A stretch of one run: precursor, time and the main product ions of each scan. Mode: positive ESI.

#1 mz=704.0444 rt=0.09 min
644.0150 <100>
645.0149 <19>
646.0151 <5>

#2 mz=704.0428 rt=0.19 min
644.0122 <100>
645.0126 <10>

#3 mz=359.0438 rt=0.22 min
96.9192 <3>
189.0626 <2>
191.0444 <2>
199.9891 <4>
204.0253 <6>
269.0488 <23>
271.0553 <3>
288.9252 <2>
299.0191 <2>
301.0371 <6>
313.0419 <4>
315.0529 <2>
323.0250 <2>
359.0439 <100>

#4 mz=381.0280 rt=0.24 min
160.0387 <7>
164.9301 <8>
199.9912 <17>
200.8598 <6>
203.0536 <81>
214.8908 <4>
256.0400 <4>
269.0463 <6>
274.9166 <4>
283.0242 <5>
308.9942 <4>
309.0421 <6>
339.1407 <4>
381.0280 <100>

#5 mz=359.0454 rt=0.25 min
178.0104 <1>
199.9904 <4>
204.0267 <3>
243.0321 <1>
255.0323 <3>
257.0503 <1>
269.0497 <13>
271.0714 <1>
287.0592 <4>
301.0363 <4>
313.0433 <1>
315.0575 <3>
341.0351 <1>
359.0458 <100>

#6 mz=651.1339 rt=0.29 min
315.0808 <100>
316.0843 <11>
359.0443 <66>
360.0453 <7>
651.1323 <26>

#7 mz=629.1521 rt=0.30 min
315.0806 <14>
337.0628 <100>
338.0632 <14>
629.1538 <8>

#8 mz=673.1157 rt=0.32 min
255.0301 <6>
279.0624 <3>
294.1055 <4>
315.0834 <46>
316.0847 <7>
331.0596 <8>
337.0652 <52>
338.0631 <11>
381.0252 <62>
382.0191 <7>
382.9954 <4>
454.9532 <7>
670.1224 <4>
673.1155 <100>

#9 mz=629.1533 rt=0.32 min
315.0823 <12>
337.0624 <100>
338.0662 <8>
629.1503 <11>

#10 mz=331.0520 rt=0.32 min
172.0292 <3>
181.0659 <4>
183.0505 <4>
207.0457 <5>
208.0506 <3>
225.0592 <3>
233.0578 <2>
243.0652 <7>
251.0348 <2>
269.0471 <6>
287.0574 <12>
305.0651 <17>
314.0828 <3>
331.0546 <100>

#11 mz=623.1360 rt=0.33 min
287.0555 <19>
315.0838 <6>
331.0487 <100>
332.0545 <9>
349.0582 <16>
393.9700 <8>
413.9722 <9>
415.9706 <9>
455.9922 <11>
475.9911 <7>
477.9898 <11>
540.0077 <40>
558.0141 <16>
623.1360 <41>

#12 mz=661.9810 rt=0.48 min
309.8859 <12>
310.8740 <11>
315.0811 <39>
339.0560 <10>
369.0053 <9>
405.0375 <12>
474.0351 <9>
475.9734 <12>
530.8624 <10>
554.5380 <11>
622.0343 <18>
656.7930 <10>
659.9874 <100>
661.9761 <11>

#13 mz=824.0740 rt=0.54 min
201.0797 <7>
276.1422 <8>
315.0826 <6>
316.1095 <8>
479.0142 <8>
556.4941 <9>
591.9250 <10>
644.0124 <100>
645.0120 <18>
690.7861 <9>
692.8906 <6>
727.0415 <9>
764.9501 <5>
771.9789 <5>

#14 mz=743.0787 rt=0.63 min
122.0583 <30>
188.0711 <13>
337.0559 <12>
375.0084 <8>
449.1572 <9>
531.1232 <8>
609.1254 <8>
630.9319 <9>
643.9436 <15>
644.0049 <100>
645.0215 <24>
646.0344 <9>
653.0637 <12>
692.0612 <10>

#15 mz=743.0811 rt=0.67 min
183.1049 <7>
210.0514 <13>
217.0795 <6>
373.9791 <7>
411.9001 <6>
430.0905 <8>
548.0187 <6>
579.1763 <7>
582.0203 <10>
600.4692 <8>
604.8611 <6>
644.0148 <100>
644.9974 <11>
696.1354 <8>

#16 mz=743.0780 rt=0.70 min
122.0567 <15>
158.9629 <9>
210.0501 <9>
442.1029 <10>
561.0458 <9>
563.0195 <9>
569.9826 <13>
578.0276 <14>
644.0097 <100>
645.0161 <27>
646.0057 <21>
647.0393 <9>
664.3436 <9>
687.9934 <11>

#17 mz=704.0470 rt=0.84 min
644.0104 <100>
645.0165 <32>

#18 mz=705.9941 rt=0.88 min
274.9083 <5>
350.9617 <5>
371.8312 <4>
500.4614 <4>
516.9850 <6>
542.9486 <4>
602.0226 <4>
643.4902 <6>
644.0125 <100>
645.0242 <18>
646.0544 <4>

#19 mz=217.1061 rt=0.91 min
157.0816 <5>
162.0489 <11>
217.1047 <100>

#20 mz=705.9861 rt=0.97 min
644.0108 <100>
645.0186 <14>
646.0226 <7>
705.9900 <13>

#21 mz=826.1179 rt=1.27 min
188.0706 <17>
205.0677 <4>
205.0975 <11>
206.1030 <7>
621.9656 <5>
622.0275 <100>

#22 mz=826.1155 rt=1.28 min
188.0674 <7>
203.0553 <5>
205.0982 <27>
622.0268 <100>
623.0301 <11>
644.0145 <9>

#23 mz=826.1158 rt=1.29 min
188.0719 <17>
189.0753 <11>
203.0535 <7>
205.0726 <5>
205.0976 <43>
540.0059 <7>
622.0314 <100>
623.0450 <15>
644.0082 <5>
645.0157 <5>

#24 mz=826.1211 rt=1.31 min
188.0700 <30>
205.0661 <5>
205.0973 <55>
206.1032 <6>
249.0677 <5>
475.9854 <6>
622.0316 <100>
623.0298 <18>
624.0632 <5>
643.9993 <8>

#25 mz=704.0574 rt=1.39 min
391.8968 <4>
424.0056 <5>
595.0943 <5>
644.0099 <100>
645.0040 <12>
657.0573 <5>

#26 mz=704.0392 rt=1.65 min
644.0134 <100>
645.0160 <18>
646.0103 <4>

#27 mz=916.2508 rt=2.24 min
186.0766 <55>
187.0835 <23>
204.0862 <39>
274.0902 <43>
731.3495 <42>
764.8596 <33>
792.0438 <26>
792.1901 <31>
836.7920 <32>
867.5590 <44>
877.2084 <26>
877.6235 <24>
910.0132 <25>
916.2431 <100>

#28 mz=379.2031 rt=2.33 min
116.0694 <100>
120.0856 <14>
197.1355 <9>
203.1003 <28>
252.1450 <12>
278.9226 <9>
305.0154 <12>
320.0814 <11>
322.9475 <12>
328.6773 <45>
329.1783 <19>
335.6949 <9>
349.4073 <9>
370.1957 <12>

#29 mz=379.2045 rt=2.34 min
116.0699 <100>
127.0572 <11>
156.0844 <18>
167.1096 <11>
169.1326 <20>
185.0913 <24>
193.1485 <12>
203.1049 <23>
209.1441 <12>
254.1604 <12>
328.6746 <28>
329.1762 <28>
334.9697 <13>
377.1434 <23>

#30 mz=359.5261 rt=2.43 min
86.0584 <30>
120.0813 <100>
121.0838 <16>
175.1226 <11>
195.1132 <13>
210.1240 <49>
245.1311 <13>
254.1613 <22>
305.1609 <19>
322.1876 <19>
323.1953 <11>
329.6667 <16>
332.1739 <11>
353.8561 <40>

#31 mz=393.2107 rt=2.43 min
144.0661 <8>
219.0612 <6>
270.9500 <4>
272.9202 <6>
314.1034 <5>
325.1646 <9>
329.1726 <7>
348.9129 <5>
363.0647 <9>
370.1743 <6>
386.9227 <5>
391.0990 <5>
391.1602 <6>
393.2125 <100>

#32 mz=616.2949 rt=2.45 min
141.0645 <29>
159.0831 <24>
167.9410 <25>
187.0742 <50>
313.1122 <23>
513.9270 <24>
534.8191 <29>
535.9595 <27>
540.0090 <100>
554.2765 <31>
554.6002 <41>
610.6219 <25>
610.9611 <32>
616.2916 <49>

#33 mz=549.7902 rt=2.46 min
110.0703 <15>
169.0736 <7>
175.1162 <9>
201.1252 <5>
241.1593 <4>
296.1530 <12>
306.1212 <8>
324.1441 <19>
329.1820 <4>
357.1416 <6>
435.1791 <5>
468.9505 <5>
540.7850 <5>
549.7908 <100>

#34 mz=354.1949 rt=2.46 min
116.0699 <7>
120.0808 <100>
121.0837 <10>
157.1012 <10>
175.1168 <23>
190.1013 <12>
195.1143 <11>
210.1246 <21>
217.1325 <10>
254.1621 <28>
305.1612 <11>
321.6759 <11>
322.1904 <38>
348.1960 <15>

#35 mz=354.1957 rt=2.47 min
120.0801 <100>
175.1197 <32>
176.1158 <8>
195.1144 <14>
210.1248 <37>
217.1359 <15>
254.1621 <34>
274.1562 <9>
305.1584 <11>
321.6748 <9>
322.1877 <30>
333.2113 <8>
348.1940 <24>
348.8593 <10>

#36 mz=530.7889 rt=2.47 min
131.1065 <3>
155.0829 <2>
157.1054 <3>
175.1159 <2>
230.1525 <2>
245.1275 <2>
402.2176 <3>
404.7089 <2>
480.2074 <2>
482.7593 <2>
516.2600 <2>
522.2827 <6>
522.7787 <3>
530.7886 <100>

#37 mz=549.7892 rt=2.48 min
110.0699 <15>
169.0793 <5>
195.0971 <4>
271.1730 <4>
296.1524 <7>
314.9971 <6>
324.1442 <8>
366.8461 <4>
367.1779 <4>
480.8499 <5>
491.9530 <4>
517.0272 <4>
540.7833 <4>
549.7877 <100>

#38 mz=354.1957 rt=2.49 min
112.0850 <9>
120.0803 <100>
121.0841 <10>
157.1059 <9>
158.0890 <13>
175.1202 <34>
190.0980 <11>
195.1151 <19>
210.1243 <32>
217.1342 <14>
237.1327 <12>
254.1580 <25>
305.1611 <15>
322.1862 <27>

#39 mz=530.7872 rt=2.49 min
112.0861 <7>
175.1201 <6>
185.1266 <3>
257.9744 <3>
271.0372 <3>
285.1768 <3>
299.1617 <3>
456.4355 <4>
462.9287 <3>
475.2142 <3>
508.2859 <3>
508.9915 <3>
522.8013 <4>
530.7862 <100>

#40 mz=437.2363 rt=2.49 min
220.1090 <3>
221.1137 <2>
235.1520 <3>
263.1532 <3>
291.1966 <2>
314.9929 <2>
332.8758 <2>
357.1869 <3>
361.0300 <2>
394.2497 <4>
404.9040 <3>
416.9633 <3>
426.9997 <3>
437.2364 <100>

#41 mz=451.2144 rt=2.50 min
129.1014 <5>
135.0011 <6>
295.1405 <6>
329.1943 <6>
347.9186 <5>
362.1762 <6>
382.9475 <6>
389.2549 <6>
393.2071 <18>
396.0427 <6>
408.9893 <5>
411.7303 <6>
435.2310 <7>
451.2162 <100>

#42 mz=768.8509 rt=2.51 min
175.1185 <4>
187.0721 <10>
274.0999 <4>
445.2537 <14>
460.1730 <4>
574.2944 <12>
645.3314 <15>
646.3308 <5>
675.8248 <4>
758.4170 <10>
759.4218 <4>
759.8459 <5>
760.3459 <4>
768.8477 <100>

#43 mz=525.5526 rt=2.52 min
159.0773 <9>
175.0382 <12>
274.8932 <10>
283.1018 <10>
297.0237 <9>
315.0907 <11>
331.2071 <10>
445.2551 <12>
463.3870 <9>
463.5340 <14>
502.2097 <15>
519.2170 <10>
519.8784 <12>
525.5506 <100>

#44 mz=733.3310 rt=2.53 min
136.0738 <7>
165.0539 <9>
175.1187 <6>
182.0826 <27>
239.1006 <13>
259.1060 <9>
268.1280 <7>
389.1284 <6>
497.2015 <8>
574.2961 <11>
632.2928 <5>
645.3275 <26>
646.3312 <7>
733.3339 <100>

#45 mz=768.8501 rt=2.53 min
145.0635 <7>
187.0727 <13>
313.1175 <8>
331.2155 <6>
445.2519 <18>
446.2507 <7>
460.1720 <14>
471.1819 <7>
574.2872 <13>
621.1061 <6>
645.3297 <26>
758.4178 <15>
761.2681 <8>
768.8519 <100>

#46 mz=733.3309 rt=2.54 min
136.0760 <22>
182.0818 <56>
239.1037 <51>
240.1339 <16>
259.1048 <8>
274.1038 <9>
296.1246 <14>
353.1474 <14>
389.1268 <8>
440.1734 <13>
445.2480 <22>
645.3307 <27>
731.3706 <10>
733.3290 <100>

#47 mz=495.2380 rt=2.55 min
170.0558 <5>
230.9046 <6>
233.0806 <6>
317.1481 <5>
339.1634 <6>
372.9997 <4>
373.7173 <5>
378.9020 <5>
437.2346 <11>
438.2607 <5>
438.8795 <4>
467.8436 <5>
493.1470 <4>
495.2430 <100>

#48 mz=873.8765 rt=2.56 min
234.0863 <7>
302.1172 <6>
315.1400 <5>
391.2207 <5>
403.1145 <5>
413.2400 <11>
626.2780 <7>
821.4120 <6>
822.4211 <5>
835.0894 <5>
865.3665 <6>
870.2257 <5>
871.4144 <8>
873.8763 <100>

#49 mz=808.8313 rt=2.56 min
256.0879 <21>
274.1870 <11>
313.1147 <29>
445.2524 <19>
499.1795 <17>
574.3118 <17>
645.3353 <22>
646.3319 <15>
667.3142 <10>
758.4172 <14>
759.8444 <11>
760.3599 <12>
760.8423 <16>
808.8319 <100>

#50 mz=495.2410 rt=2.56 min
120.0800 <13>
201.1308 <11>
242.8533 <9>
256.1021 <9>
303.1388 <10>
313.1727 <11>
330.9455 <11>
379.9612 <10>
406.6706 <11>
436.7664 <10>
438.2318 <9>
439.1963 <13>
492.3120 <11>
495.2445 <100>

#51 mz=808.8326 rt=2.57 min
256.0951 <7>
270.0806 <6>
295.1080 <7>
445.2513 <14>
574.2946 <19>
645.3292 <18>
646.3370 <9>
712.1708 <7>
758.4183 <15>
759.8532 <9>
760.3365 <12>
760.8483 <8>
761.2657 <7>
808.8294 <100>

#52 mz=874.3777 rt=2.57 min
156.0760 <13>
268.1295 <7>
309.0786 <7>
337.1547 <6>
373.1315 <6>
413.2513 <6>
440.2399 <6>
527.2653 <13>
625.7926 <7>
676.3406 <7>
764.8682 <6>
806.1223 <6>
865.8696 <8>
874.3783 <100>

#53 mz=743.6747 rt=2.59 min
83.0203 <8>
240.1379 <13>
268.1331 <8>
337.1477 <6>
440.1815 <7>
498.1781 <8>
499.7453 <8>
652.3348 <8>
652.8368 <9>
654.6370 <15>
680.3536 <8>
680.8384 <9>
696.6755 <6>
743.6739 <100>

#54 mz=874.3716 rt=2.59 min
215.0728 <14>
296.0847 <19>
413.1527 <17>
431.1482 <12>
458.7596 <15>
560.7618 <13>
568.7664 <12>
569.1456 <12>
644.0066 <21>
670.8312 <14>
683.7864 <16>
865.3536 <13>
865.8666 <16>
874.3670 <100>

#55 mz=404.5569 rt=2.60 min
86.0942 <41>
159.0701 <19>
159.0899 <30>
173.1293 <31>
175.1231 <23>
223.1564 <28>
234.1259 <48>
251.1487 <35>
288.1374 <20>
288.2011 <100>
289.2004 <23>
304.1531 <22>
353.6753 <22>
401.2890 <79>

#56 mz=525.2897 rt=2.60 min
117.1005 <7>
140.0666 <9>
305.9363 <9>
311.9466 <9>
317.9535 <7>
328.1181 <8>
328.9272 <9>
346.1461 <7>
349.1654 <13>
354.9295 <7>
458.9281 <8>
469.0881 <8>
506.2968 <10>
525.2917 <100>

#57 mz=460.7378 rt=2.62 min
120.0817 <12>
249.8595 <6>
254.1528 <7>
262.1607 <7>
263.1402 <100>
264.1435 <25>
268.1387 <8>
278.9056 <10>
320.6696 <33>
329.6746 <8>
350.1740 <15>
396.2388 <14>
424.2284 <9>
460.7325 <15>

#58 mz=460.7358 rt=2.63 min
171.0736 <5>
263.1407 <100>
264.1454 <21>
320.6650 <5>
321.1710 <5>
329.6690 <8>
350.1769 <7>
355.1995 <5>
369.1862 <16>
369.6956 <6>
378.1938 <11>
451.7324 <5>
460.7360 <20>

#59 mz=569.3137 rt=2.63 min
87.0912 <6>
197.1295 <7>
263.1399 <5>
296.2015 <4>
306.9197 <5>
327.1154 <5>
358.0096 <5>
376.0358 <5>
390.1796 <5>
402.8631 <5>
448.7824 <5>
503.0819 <5>
515.9193 <6>
569.3166 <100>

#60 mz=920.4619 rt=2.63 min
272.1811 <11>
406.1771 <10>
586.9699 <14>
592.9135 <11>
644.0410 <17>
707.9989 <10>
832.5922 <11>
847.6766 <11>
856.5938 <15>
887.8753 <12>
893.4691 <11>
916.2754 <14>
916.6643 <14>
920.4564 <100>

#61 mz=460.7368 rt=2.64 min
120.0799 <4>
255.1671 <5>
263.1416 <100>
264.1427 <22>
320.6765 <5>
329.6732 <17>
330.1765 <6>
350.1748 <10>
355.1880 <5>
369.1860 <10>
378.1969 <10>
451.7331 <8>
459.2036 <5>
460.7367 <29>

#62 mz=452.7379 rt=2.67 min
254.1604 <7>
263.1407 <100>
264.1442 <19>
312.6750 <5>
321.6721 <8>
322.1731 <4>
347.1953 <5>
350.1685 <6>
361.1932 <11>
370.1985 <17>
371.2015 <6>
443.7310 <6>
452.7384 <21>

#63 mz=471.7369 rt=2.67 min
86.0949 <100>
110.0723 <15>
130.0664 <13>
132.1010 <69>
245.1863 <29>
296.1527 <48>
312.1515 <13>
324.1489 <21>
349.6548 <18>
374.6613 <12>
397.1806 <14>
448.2032 <12>
449.2007 <20>
456.7108 <50>

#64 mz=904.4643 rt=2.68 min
223.1445 <3>
238.1372 <3>
350.1704 <4>
375.1712 <5>
488.9690 <3>
532.2599 <4>
606.2783 <3>
674.7456 <5>
803.8496 <3>
857.0180 <4>
857.6355 <4>
866.5908 <4>
887.4597 <3>
904.4660 <100>

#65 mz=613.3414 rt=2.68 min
88.0378 <15>
163.0945 <10>
263.1378 <24>
277.1255 <10>
312.1489 <15>
414.0755 <12>
464.2218 <19>
512.2766 <10>
527.7343 <11>
532.2087 <15>
564.5114 <12>
600.8516 <13>
603.9802 <13>
613.3412 <100>

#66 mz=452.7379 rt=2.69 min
120.0790 <7>
254.1571 <5>
263.1401 <100>
264.1426 <16>
312.6670 <6>
321.6738 <7>
350.1703 <9>
361.1925 <8>
370.1975 <12>
370.6987 <9>
408.2355 <5>
443.7329 <11>
444.2346 <5>
452.7384 <21>

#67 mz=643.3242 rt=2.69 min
173.0853 <22>
173.1298 <100>
176.1304 <21>
201.1252 <63>
272.1599 <18>
451.2130 <21>
478.2800 <16>
571.2728 <27>
577.6157 <15>
616.8067 <16>
637.9636 <20>
641.2964 <14>
641.5031 <20>
643.3160 <25>

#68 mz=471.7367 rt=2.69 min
86.0948 <100>
94.9871 <14>
132.1018 <41>
166.0938 <14>
246.1896 <21>
257.1162 <14>
324.1488 <22>
375.1456 <18>
397.6892 <16>
411.4095 <12>
448.1844 <17>
448.6946 <13>
456.7080 <34>
457.2131 <22>

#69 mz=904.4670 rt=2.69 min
80.9463 <4>
198.1242 <4>
239.1409 <4>
263.1337 <10>
302.1519 <6>
352.1531 <5>
375.1706 <8>
494.6982 <4>
596.8950 <5>
857.4457 <4>
857.6241 <7>
875.5055 <4>
887.4124 <6>
904.4626 <100>

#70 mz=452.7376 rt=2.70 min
120.0804 <5>
254.1601 <5>
263.1398 <100>
264.1435 <23>
312.6660 <8>
347.1985 <7>
350.1713 <12>
361.1925 <11>
361.6966 <8>
370.1976 <15>
370.7017 <7>
408.2395 <5>
443.7277 <8>
452.7388 <35>

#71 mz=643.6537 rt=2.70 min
164.1161 <51>
173.1310 <96>
201.1207 <88>
252.1068 <100>
324.1624 <65>
375.0076 <53>
489.9404 <56>
577.2820 <71>
580.2750 <99>
581.8085 <74>
583.6198 <54>
638.3248 <63>
641.2915 <53>
643.6537 <90>

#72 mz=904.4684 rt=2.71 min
84.0793 <8>
226.1266 <9>
430.1547 <8>
660.2768 <9>
697.3446 <9>
757.3952 <8>
815.3806 <10>
826.5782 <8>
873.4364 <15>
874.2060 <10>
891.8160 <11>
896.2173 <8>
900.4479 <9>
904.4676 <100>

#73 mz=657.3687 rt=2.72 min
136.0735 <13>
254.1506 <11>
263.1337 <17>
356.9734 <17>
425.7066 <13>
438.8852 <11>
454.9907 <14>
520.9351 <15>
545.2589 <15>
568.4950 <11>
599.9885 <13>
642.4735 <16>
653.1274 <12>
657.3647 <100>

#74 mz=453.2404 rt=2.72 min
100.9966 <9>
185.0921 <11>
254.1619 <9>
263.1385 <100>
264.1470 <25>
312.6642 <13>
315.1410 <9>
350.1703 <12>
361.1945 <12>
370.1998 <20>
370.6961 <17>
381.2542 <8>
408.2396 <19>
443.7354 <10>

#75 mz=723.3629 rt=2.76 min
155.0811 <35>
167.1208 <16>
322.1821 <16>
367.2329 <45>
395.2274 <39>
465.2247 <19>
476.1767 <17>
590.8711 <25>
591.6176 <100>
591.9686 <27>
592.2904 <37>
592.6308 <23>
592.9557 <33>
655.8306 <17>

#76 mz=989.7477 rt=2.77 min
273.1348 <7>
503.8538 <8>
643.9863 <8>
824.7725 <7>
850.4301 <9>
900.7495 <8>
920.9357 <8>
923.4709 <10>
924.7087 <7>
924.9730 <8>
925.1483 <8>
951.5811 <7>
985.9495 <8>
989.7468 <100>

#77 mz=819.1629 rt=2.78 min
226.9494 <9>
263.1365 <28>
264.1385 <9>
367.1766 <11>
398.9679 <10>
464.2141 <13>
671.6363 <9>
772.1284 <10>
792.3414 <10>
804.2035 <11>
808.8753 <10>
814.9352 <11>
817.3636 <10>
819.1663 <100>

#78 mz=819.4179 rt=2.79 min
80.0502 <21>
110.0690 <12>
130.0343 <16>
263.1377 <15>
352.1550 <14>
395.6999 <13>
527.7487 <27>
548.2296 <15>
577.7807 <20>
724.8481 <12>
738.5529 <15>
782.8549 <20>
805.5405 <14>
819.4140 <100>

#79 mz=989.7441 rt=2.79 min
83.0172 <13>
270.9845 <11>
457.1710 <12>
831.6848 <11>
833.8850 <12>
849.1030 <12>
849.4291 <12>
849.7110 <13>
866.7819 <14>
885.9877 <14>
934.8246 <17>
987.2780 <11>
987.9528 <12>
989.7456 <100>

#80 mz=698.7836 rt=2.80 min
86.0968 <13>
120.0809 <51>
177.0890 <100>
178.0949 <26>
240.1337 <19>
280.9987 <15>
342.0853 <13>
435.2220 <18>
541.8588 <14>
610.7439 <17>
611.2438 <16>
644.0042 <24>
654.2675 <20>
657.2867 <13>

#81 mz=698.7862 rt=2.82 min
90.0547 <20>
120.0825 <87>
177.0855 <100>
240.1356 <28>
324.1559 <23>
344.1145 <21>
359.2089 <22>
382.1793 <24>
610.7177 <25>
632.2565 <21>
644.0115 <67>
645.7638 <31>
654.2659 <32>
655.2715 <30>

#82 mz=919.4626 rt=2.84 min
211.1058 <13>
220.0332 <13>
307.0765 <11>
403.9567 <16>
443.2075 <12>
459.0714 <13>
514.0099 <13>
653.0593 <13>
680.8368 <11>
715.4871 <13>
750.7136 <12>
832.7563 <14>
906.6848 <11>
919.4550 <100>

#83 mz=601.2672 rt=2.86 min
129.0505 <11>
184.0757 <18>
210.0920 <13>
216.1466 <12>
225.1041 <34>
255.1097 <15>
301.1080 <40>
301.1540 <31>
302.1211 <33>
409.9541 <12>
422.1486 <13>
494.2502 <12>
560.9153 <15>
601.2681 <100>

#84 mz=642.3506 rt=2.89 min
169.0537 <35>
211.1503 <33>
240.1581 <38>
264.1772 <31>
303.9556 <33>
337.1076 <33>
337.2489 <31>
392.9550 <30>
412.2747 <100>
415.2639 <30>
430.2945 <87>
541.0049 <31>
544.9218 <30>
570.8666 <33>

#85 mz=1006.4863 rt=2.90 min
110.0710 <16>
303.1320 <17>
418.1985 <15>
464.2192 <13>
558.2401 <15>
564.2778 <15>
678.8005 <15>
755.3068 <15>
808.8776 <15>
809.3765 <20>
809.8655 <21>
866.9080 <14>
876.4395 <16>
1006.4860 <100>

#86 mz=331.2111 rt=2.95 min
135.1115 <3>
211.9153 <3>
212.1547 <3>
224.0930 <3>
225.1624 <3>
227.1402 <3>
232.9356 <4>
264.1003 <5>
282.0643 <5>
305.0182 <5>
311.2136 <4>
313.2284 <4>
314.2268 <3>
331.2113 <100>

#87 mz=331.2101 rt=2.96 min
168.9839 <11>
205.0844 <7>
244.0589 <10>
283.1088 <7>
284.9396 <8>
287.9577 <7>
289.0143 <5>
302.1949 <8>
307.2023 <6>
308.1937 <8>
309.0695 <8>
313.2091 <8>
329.1944 <11>
331.2119 <100>

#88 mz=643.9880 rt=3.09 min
82.9391 <67>
207.1140 <100>
217.0309 <77>
311.0530 <79>
346.9109 <70>
379.1721 <81>
397.3124 <65>
470.2858 <81>
520.8926 <88>
521.2302 <67>
522.8640 <65>
526.0580 <74>
613.7920 <70>
638.2225 <91>

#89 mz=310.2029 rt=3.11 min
85.0278 <16>
86.0248 <10>
107.0835 <19>
129.0764 <6>
144.0992 <8>
149.0254 <8>
149.0945 <14>
248.2050 <8>
251.1314 <15>
251.1889 <8>
281.1077 <8>
292.2281 <7>
295.2193 <8>
310.2034 <100>

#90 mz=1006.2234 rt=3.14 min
234.1152 <8>
342.1986 <10>
381.1688 <8>
387.2061 <10>
522.9981 <8>
553.7253 <8>
644.0115 <100>
644.8704 <9>
656.8660 <11>
818.3538 <9>
837.8177 <9>
888.1791 <10>
915.0785 <10>
924.4519 <9>

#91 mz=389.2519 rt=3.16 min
168.0912 <8>
170.0738 <9>
184.0951 <9>
185.0979 <100>
186.0969 <16>
194.0842 <8>
217.1547 <8>
231.1034 <9>
246.3010 <12>
305.0381 <13>
310.1584 <13>
339.9737 <10>
360.0047 <8>
389.2508 <98>

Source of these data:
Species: Homo sapiens
MS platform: maXis
Preparation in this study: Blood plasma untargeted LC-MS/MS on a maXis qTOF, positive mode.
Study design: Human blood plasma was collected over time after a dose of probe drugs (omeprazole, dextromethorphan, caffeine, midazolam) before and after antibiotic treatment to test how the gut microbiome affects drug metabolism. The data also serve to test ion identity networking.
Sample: treatment: probe drugs (omeprazole, dextromethorphan, caffeine, midazolam); clinical group: before antibiotics; material: blood plasma; time: 005 min after dosing; method: LC-MS/MS positive mode maXis
Study: INN - Drug Metabolism Blood
